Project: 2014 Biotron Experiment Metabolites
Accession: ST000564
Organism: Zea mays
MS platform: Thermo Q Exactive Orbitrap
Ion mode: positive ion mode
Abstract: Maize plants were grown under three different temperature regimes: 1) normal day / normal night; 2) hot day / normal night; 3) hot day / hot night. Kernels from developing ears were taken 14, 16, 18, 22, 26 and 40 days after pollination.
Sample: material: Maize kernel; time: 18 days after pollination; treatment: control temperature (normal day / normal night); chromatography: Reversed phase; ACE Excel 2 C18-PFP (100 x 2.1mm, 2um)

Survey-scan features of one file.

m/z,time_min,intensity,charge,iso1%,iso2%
288.1292,0.79,3.0e5,-,-,-
224.0273,0.79,2.9e5,-,-,-
351.1373,0.79,2.6e5,-,-,-
251.0529,0.79,2.4e5,-,-,-
251.0610,0.79,2.1e5,-,-,-
429.0697,0.79,2.1e5,-,-,-
351.1255,0.79,2.1e5,-,-,-
465.0798,0.79,2.0e5,-,-,-
112.0374,0.79,1.8e5,-,-,-
251.1601,0.79,1.6e5,-,-,-
341.0011,0.79,1.6e5,-,-,-
449.1020,0.79,1.4e5,-,-,-
74.0609,0.79,1.3e6,-,-,-
188.0667,0.79,7.9e5,-,-,-
206.0555,0.79,6.3e5,-,-,-
152.0322,0.79,5.5e5,-,-,-
224.9564,0.79,5.3e5,-,-,-
194.0714,0.79,4.2e5,-,-,-
193.0634,0.79,3.5e5,-,-,-
249.0460,0.79,3.0e5,-,-,-
132.0659,0.79,2.7e5,-,-,-
367.1030,0.79,2.7e5,-,-,-
208.0136,0.79,2.5e5,-,-,-
302.1445,0.79,2.4e5,-,-,-
501.0901,0.79,2.2e5,-,-,-
210.0460,0.79,2.2e5,-,-,-
158.0219,0.79,1.9e5,-,-,-
276.0481,0.79,1.5e5,-,-,-
265.0894,0.79,1.4e5,-,-,-
291.0840,0.80,7.2e5,-,-,-
161.1288,0.80,6.9e5,-,-,-
202.0599,0.80,6.4e5,-,-,-
293.0994,0.80,5.2e5,-,-,-
74.0245,0.80,4.7e5,-,-,-
292.0919,0.80,4.1e5,-,-,-
83.0500,0.80,3.3e5,-,-,-
387.1472,0.80,3.3e5,-,-,-
266.1058,0.80,1.8e5,-,-,-
235.0215,0.80,1.8e5,-,-,-
112.0399,0.80,1.7e5,-,-,-
